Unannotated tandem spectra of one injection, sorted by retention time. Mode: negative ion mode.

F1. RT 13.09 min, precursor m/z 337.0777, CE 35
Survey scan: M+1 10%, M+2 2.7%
277.0789 : 999

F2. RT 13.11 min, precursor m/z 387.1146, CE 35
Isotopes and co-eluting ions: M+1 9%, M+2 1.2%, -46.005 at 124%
341.2397 : 999

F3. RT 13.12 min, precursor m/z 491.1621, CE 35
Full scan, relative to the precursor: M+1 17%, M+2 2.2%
148.9013 : 999
311.0933 : 27
357.2776 : 22
403.0354 : 53
453.1013 : 31
458.9860 : 26
473.9625 : 23

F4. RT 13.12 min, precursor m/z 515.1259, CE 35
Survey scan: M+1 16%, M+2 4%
168.9409 : 27
172.1038 : 353
172.9445 : 999
178.9232 : 28
233.0072 : 174
248.8824 : 30
266.0909 : 23
266.9794 : 22
281.0189 : 27
323.2800 : 21
335.2123 : 39
341.1632 : 161
353.1520 : 76
365.2601 : 67
376.9610 : 48
378.4186 : 55
379.9159 : 66
411.1693 : 26
417.1304 : 88
428.6633 : 26
431.0638 : 122
453.2839 : 84
454.2912 : 24
455.1143 : 27
468.8618 : 51
470.8945 : 82
477.5820 : 35
479.1240 : 254
497.1769 : 64
498.2842 : 36

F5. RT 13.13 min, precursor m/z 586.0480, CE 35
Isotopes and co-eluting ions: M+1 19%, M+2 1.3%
190.9399 : 33
199.8997 : 331
257.9129 : 20
261.8687 : 21
285.9418 : 28
302.0628 : 25
303.9735 : 999
316.0319 : 71
334.0604 : 98
364.0106 : 32
393.0139 : 47
393.8969 : 29
396.0404 : 661
406.0913 : 371
412.2310 : 30
423.9479 : 352
452.1084 : 904
465.9172 : 29
482.0540 : 576
496.1060 : 55
498.0757 : 322
526.1584 : 31
541.6525 : 39
542.2629 : 79
549.9656 : 37
568.0667 : 474

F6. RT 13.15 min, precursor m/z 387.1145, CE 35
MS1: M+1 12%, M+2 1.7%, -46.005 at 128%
341.1564 : 999

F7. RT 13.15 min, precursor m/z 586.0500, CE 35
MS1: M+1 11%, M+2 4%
191.0010 : 25
199.9325 : 354
285.9674 : 50
303.9705 : 999
316.0822 : 67
334.1101 : 87
364.0943 : 42
393.1064 : 67
394.1284 : 80
395.1011 : 45
396.0888 : 647
406.0023 : 391
412.1639 : 56
424.1027 : 378
452.1198 : 911
454.1160 : 27
466.0758 : 29
480.0875 : 20
482.0608 : 617
496.1380 : 86
498.0463 : 271
526.2093 : 34
542.1129 : 127
550.0862 : 39
568.0999 : 494

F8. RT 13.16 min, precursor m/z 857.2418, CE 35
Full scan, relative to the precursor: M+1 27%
282.9629 : 148
514.2394 : 999
663.8323 : 488
681.3561 : 178
701.0944 : 159
707.3578 : 176
813.0219 : 384
824.3862 : 168
839.1331 : 162

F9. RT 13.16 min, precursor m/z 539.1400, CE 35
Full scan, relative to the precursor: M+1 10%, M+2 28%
191.0465 : 75
377.1633 : 133
503.2842 : 999

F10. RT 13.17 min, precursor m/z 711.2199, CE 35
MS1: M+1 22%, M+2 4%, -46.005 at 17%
362.1829 : 28
369.3032 : 24
458.8813 : 22
503.0242 : 25
518.2512 : 84
519.0852 : 55
519.9168 : 25
560.1388 : 22
565.8746 : 28
593.5630 : 33
595.6630 : 26
665.3770 : 999
672.8392 : 44
674.9989 : 59
693.0519 : 35

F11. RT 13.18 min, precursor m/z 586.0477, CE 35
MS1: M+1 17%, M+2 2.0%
191.0387 : 38
199.9468 : 330
286.0033 : 32
304.0187 : 999
316.0084 : 77
334.0538 : 83
364.0453 : 34
378.2268 : 23
393.0524 : 104
394.1654 : 54
395.1981 : 100
396.1359 : 547
406.0723 : 450
412.0934 : 60
424.0467 : 324
452.1544 : 794
479.7455 : 25
482.1043 : 606
496.1849 : 64
498.0820 : 281
526.0809 : 50
541.2512 : 28
542.0823 : 90
550.0585 : 23
568.1685 : 483

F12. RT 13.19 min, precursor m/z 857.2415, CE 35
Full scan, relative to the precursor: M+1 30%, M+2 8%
267.1280 : 178
453.9069 : 47
468.1723 : 59
512.8637 : 176
514.7867 : 361
549.0157 : 56
549.9166 : 53
593.8946 : 71
620.8812 : 88
632.9266 : 105
647.3369 : 24
665.0829 : 999
665.8671 : 129
667.2453 : 367
706.7823 : 42
759.1837 : 118
810.7322 : 36

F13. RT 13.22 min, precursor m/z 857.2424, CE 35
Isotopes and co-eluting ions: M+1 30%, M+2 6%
322.1394 : 103
440.7661 : 198
469.9229 : 231
515.2198 : 97
530.0818 : 59
577.0230 : 90
583.9854 : 103
631.9069 : 253
649.0245 : 110
663.3786 : 172
664.3847 : 344
665.2720 : 577
666.5582 : 999
667.3842 : 253
676.9831 : 538
678.8659 : 261
707.1424 : 174
730.6490 : 90
734.7982 : 185
819.1545 : 208
824.4282 : 167
838.5061 : 282

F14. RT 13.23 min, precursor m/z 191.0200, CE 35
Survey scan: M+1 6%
84.9788 : 35
110.8580 : 999
128.8996 : 50
146.8801 : 23
172.9491 : 271

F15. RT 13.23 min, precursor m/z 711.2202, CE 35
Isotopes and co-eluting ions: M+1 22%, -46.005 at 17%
333.3251 : 50
369.4055 : 115
382.3372 : 28
393.3346 : 39
394.1121 : 26
426.3099 : 71
429.8544 : 43
446.0616 : 45
448.7666 : 65
462.1666 : 52
474.3355 : 71
483.0687 : 55
488.1309 : 47
506.0304 : 25
508.6915 : 29
519.2157 : 52
520.0109 : 28
521.9154 : 107
528.9738 : 40
540.6771 : 98
562.1121 : 91
567.4260 : 36
568.1472 : 43
579.5424 : 35
595.1208 : 54
599.8618 : 31
609.1057 : 33
617.8952 : 44
646.8629 : 29
648.0490 : 115
665.3648 : 315
666.1442 : 98
668.5317 : 25
676.0012 : 999
681.4479 : 42
694.1374 : 54

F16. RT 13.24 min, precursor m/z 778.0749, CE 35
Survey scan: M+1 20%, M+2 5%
270.8759 : 95
345.8140 : 63
357.3658 : 261
376.1342 : 110
380.1291 : 205
436.1694 : 561
476.7552 : 67
496.0703 : 541
512.0699 : 329
570.0450 : 185
586.2099 : 386
586.9103 : 187
588.1281 : 497
591.0551 : 89
630.1973 : 110
644.0486 : 118
645.2355 : 216
648.4543 : 80
658.4058 : 127
665.6290 : 67
666.4194 : 209
674.1564 : 104
680.0499 : 268
687.3616 : 194
700.7169 : 138
701.3468 : 632
702.1315 : 999
703.0209 : 471
704.3516 : 532
724.2541 : 82
733.3421 : 118
739.6317 : 220
740.4053 : 74
742.0840 : 638
757.4183 : 186
759.9918 : 754

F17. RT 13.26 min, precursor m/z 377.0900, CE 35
215.0606 : 82
341.1388 : 999

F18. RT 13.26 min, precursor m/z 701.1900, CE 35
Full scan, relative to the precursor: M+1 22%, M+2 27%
503.1481 : 24
539.1743 : 49
665.2458 : 999

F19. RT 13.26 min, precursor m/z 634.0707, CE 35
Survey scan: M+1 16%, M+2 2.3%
211.0146 : 127
273.0338 : 52
305.1066 : 186
310.1293 : 185
323.1723 : 66
328.1241 : 150
367.0308 : 21
385.1772 : 118
387.1545 : 63
390.1677 : 196
401.1182 : 105
403.0611 : 28
408.0132 : 67
474.1530 : 122
499.1354 : 569
504.1749 : 22
522.1537 : 999
536.2690 : 27
587.1047 : 25
591.1656 : 33

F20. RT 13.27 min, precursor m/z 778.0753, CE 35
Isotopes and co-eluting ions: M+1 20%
401.1252 : 138
426.1776 : 204
435.8244 : 207
451.9073 : 281
454.0620 : 144
466.1888 : 101
495.7637 : 380
508.1412 : 146
513.9220 : 154
525.3542 : 96
528.8817 : 101
542.0988 : 163
567.1647 : 152
570.2326 : 723
579.1432 : 177
586.2371 : 789
588.2099 : 977
626.9525 : 264
630.5068 : 159
646.0731 : 151
662.0123 : 145
665.3327 : 327
666.7817 : 120
688.1049 : 363
689.8837 : 270
701.3780 : 871
702.1813 : 482
703.3189 : 999
704.2347 : 839
715.6937 : 95
718.3448 : 188
739.3167 : 183
740.9092 : 708
742.1340 : 544
746.2485 : 299
759.6761 : 688

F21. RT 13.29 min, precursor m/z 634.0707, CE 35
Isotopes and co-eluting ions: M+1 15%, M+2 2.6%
211.0456 : 194
273.0294 : 67
287.0498 : 31
305.0218 : 262
310.0646 : 210
323.0996 : 64
328.1403 : 174
367.0161 : 28
385.1505 : 117
387.0258 : 50
390.1015 : 240
401.0796 : 119
403.0875 : 24
408.1962 : 110
451.0317 : 31
474.1875 : 137
488.8868 : 22
499.1098 : 722
504.1454 : 47
522.0753 : 999
536.2961 : 31
587.0805 : 43
591.3304 : 51

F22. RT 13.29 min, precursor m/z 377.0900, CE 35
215.0820 : 76
341.1635 : 999

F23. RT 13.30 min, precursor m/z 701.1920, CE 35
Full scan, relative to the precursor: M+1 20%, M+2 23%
341.0699 : 20
443.0854 : 29
503.0839 : 27
539.1523 : 29
665.3439 : 999

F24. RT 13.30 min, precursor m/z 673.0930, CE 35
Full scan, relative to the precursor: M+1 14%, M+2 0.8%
210.9909 : 31
272.9821 : 32
310.1439 : 29
326.1105 : 56
328.1965 : 97
344.0865 : 289
346.1092 : 23
362.1414 : 88
387.1578 : 22
390.0047 : 48
406.1185 : 21
408.0941 : 60
424.1221 : 170
440.0567 : 124
442.2376 : 29
474.0316 : 31
490.1157 : 23
522.1118 : 290
538.1708 : 999
541.1389 : 92
575.2219 : 29
636.1846 : 33
654.3896 : 85
655.1471 : 45

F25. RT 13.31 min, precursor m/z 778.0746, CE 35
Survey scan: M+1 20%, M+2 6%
436.0930 : 473
488.9086 : 230
540.9733 : 101
541.6472 : 91
544.0558 : 340
569.9156 : 276
586.1424 : 999
588.0191 : 479
658.3201 : 295
681.8462 : 539
702.1722 : 474
718.1219 : 99

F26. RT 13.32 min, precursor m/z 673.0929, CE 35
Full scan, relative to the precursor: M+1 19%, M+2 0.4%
211.0812 : 29
272.9576 : 25
310.1498 : 33
326.1367 : 35
328.0453 : 70
344.1670 : 288
362.1996 : 85
390.0466 : 65
408.1338 : 45
424.1393 : 138
440.1478 : 120
442.1031 : 34
452.1542 : 22
474.1169 : 30
522.0910 : 244
538.0836 : 999
541.0974 : 64
628.0929 : 32
636.2219 : 28
654.3518 : 68
655.2706 : 30

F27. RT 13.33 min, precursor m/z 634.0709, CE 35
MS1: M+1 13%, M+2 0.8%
211.0151 : 214
272.9360 : 60
287.0887 : 49
305.0889 : 326
310.1492 : 169
323.0668 : 86
328.1260 : 190
346.1443 : 39
367.1659 : 38
385.0483 : 141
387.0340 : 63
390.1049 : 217
401.1542 : 122
403.1063 : 45
408.0523 : 88
424.1109 : 22
442.1032 : 33
443.9885 : 29
451.1797 : 30
474.1215 : 103
499.0915 : 933
502.1772 : 20
504.1969 : 33
522.1769 : 999
536.2669 : 43
587.1415 : 63
591.2173 : 50
616.1290 : 22

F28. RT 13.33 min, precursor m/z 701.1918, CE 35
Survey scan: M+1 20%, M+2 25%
442.9626 : 25
485.1345 : 20
503.1037 : 30
539.2044 : 27
665.2565 : 999

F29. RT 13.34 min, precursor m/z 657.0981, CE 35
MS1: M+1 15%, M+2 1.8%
211.0537 : 58
310.1254 : 69
328.0558 : 252
346.1747 : 51
387.1348 : 41
390.0875 : 120
408.0687 : 129
424.1069 : 76
474.0659 : 68
504.2357 : 29
522.0933 : 999
525.1776 : 55
613.1791 : 43

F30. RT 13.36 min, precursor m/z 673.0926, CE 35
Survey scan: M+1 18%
211.0388 : 28
272.9358 : 28
310.1544 : 43
328.1481 : 70
344.0573 : 254
362.1670 : 93
390.0556 : 76
408.0839 : 36
424.0952 : 147
440.2212 : 167
442.0939 : 44
452.1540 : 75
454.0165 : 45
474.0463 : 22
496.0002 : 47
522.0883 : 216
538.1163 : 999
541.1208 : 77
575.1596 : 22
628.0437 : 75
629.1135 : 54
654.3302 : 41
655.1871 : 33

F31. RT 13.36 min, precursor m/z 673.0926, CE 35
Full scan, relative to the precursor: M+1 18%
210.9568 : 29
273.0723 : 29
310.1601 : 31
328.1379 : 60
344.1342 : 237
345.1765 : 51
362.1143 : 91
390.1245 : 68
408.0438 : 29
424.1198 : 125
425.2161 : 21
440.1498 : 137
441.1395 : 34
442.1527 : 31
474.0996 : 25
522.1322 : 208
523.1198 : 53
538.1010 : 999
539.1369 : 238
541.1912 : 45
655.2229 : 31

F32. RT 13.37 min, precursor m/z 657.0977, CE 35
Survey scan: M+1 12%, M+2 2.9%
211.0458 : 76
273.0666 : 22
310.0797 : 67
328.1027 : 284
346.1768 : 79
387.1078 : 44
390.1318 : 102
408.1464 : 154
424.1317 : 76
426.3260 : 32
474.0938 : 86
504.0897 : 21
522.0837 : 999
525.1371 : 50
613.0619 : 93
638.3973 : 21

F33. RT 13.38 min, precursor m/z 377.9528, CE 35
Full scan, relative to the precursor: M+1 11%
199.8900 : 45
244.0249 : 922
271.9608 : 999
273.9024 : 168
286.2070 : 104
288.0629 : 87
315.7128 : 26
317.9318 : 34
333.9631 : 744
341.1325 : 92
342.0105 : 21
344.2577 : 37
359.9514 : 239

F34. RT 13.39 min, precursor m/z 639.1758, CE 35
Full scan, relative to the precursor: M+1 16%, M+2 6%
268.1426 : 43
286.1008 : 153
302.2052 : 51
318.1865 : 129
320.2066 : 999
352.1257 : 265
492.1559 : 25
510.2238 : 635
621.1870 : 311

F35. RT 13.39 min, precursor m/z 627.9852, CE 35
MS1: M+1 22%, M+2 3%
210.9662 : 237
228.1281 : 29
303.2062 : 51
303.9186 : 65
305.0511 : 311
306.1122 : 145
306.9456 : 54
316.1178 : 29
320.2090 : 209
321.1347 : 480
322.2375 : 194
344.1737 : 457
345.0673 : 85
352.0098 : 36
362.2278 : 326
372.8466 : 61
395.0815 : 200
433.2819 : 29
435.8461 : 301
437.2307 : 32
438.1789 : 34
440.2485 : 49
452.1304 : 115
458.1490 : 164
476.1951 : 999
477.0234 : 125
499.3243 : 30
505.4658 : 33
516.0810 : 46
530.2753 : 159
539.0869 : 64
539.8370 : 52
583.6714 : 44
584.2969 : 100
609.2735 : 138
610.2247 : 185

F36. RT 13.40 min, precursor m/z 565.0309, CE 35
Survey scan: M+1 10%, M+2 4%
329.1301 : 26
341.0553 : 153
373.0491 : 999
374.0760 : 31
460.9808 : 21
520.9891 : 96
547.0029 : 47

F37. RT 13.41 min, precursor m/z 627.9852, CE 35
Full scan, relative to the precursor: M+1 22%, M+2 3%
211.0248 : 216
283.2298 : 159
305.0498 : 552
320.1531 : 494
321.1682 : 186
322.2051 : 999
323.2417 : 366
342.1210 : 141
344.1795 : 362
345.1108 : 537
362.2596 : 173
373.9836 : 853
385.2079 : 255
395.0963 : 403
395.9877 : 233
400.3065 : 293
408.4260 : 146
436.2748 : 757
437.0601 : 475
452.2146 : 187
476.2220 : 418
477.2576 : 692
494.2003 : 314
497.2458 : 161
499.3037 : 315
516.0092 : 204
517.2493 : 157
524.1125 : 252
530.2266 : 547
531.2407 : 445
566.0796 : 250
584.3636 : 604
585.2598 : 489
601.3961 : 207
610.4705 : 453
611.1512 : 415

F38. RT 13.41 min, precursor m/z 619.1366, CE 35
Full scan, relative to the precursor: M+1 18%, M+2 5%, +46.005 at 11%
297.1443 : 26
298.1619 : 46
320.2253 : 81
341.0596 : 24
353.1741 : 55
362.1309 : 25
373.1842 : 44
375.2138 : 32
411.0862 : 79
427.1442 : 999
428.5123 : 30
446.0824 : 21
475.5118 : 60
490.0338 : 23
520.3313 : 35
521.3060 : 32
530.6284 : 54
531.2413 : 39
539.3344 : 39
557.3373 : 40
574.3638 : 32
575.1021 : 191
576.2107 : 38
600.2546 : 74
601.3382 : 160

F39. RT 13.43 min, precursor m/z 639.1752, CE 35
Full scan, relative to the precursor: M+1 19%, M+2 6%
268.1708 : 57
286.1344 : 186
302.0937 : 54
318.1780 : 144
320.1187 : 999
352.0739 : 292
492.1967 : 26
510.2029 : 568
621.2048 : 259

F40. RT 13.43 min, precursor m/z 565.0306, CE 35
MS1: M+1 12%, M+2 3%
329.1388 : 23
341.1056 : 169
373.0492 : 999
461.0518 : 22
475.1184 : 25
521.0057 : 103
547.1274 : 45

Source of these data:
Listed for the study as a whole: food metagenome, blank sample
MS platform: LTQ-FT (Thermo Fisher Scientific)
Sample: food: Tofu; organism: food metagenome
Study: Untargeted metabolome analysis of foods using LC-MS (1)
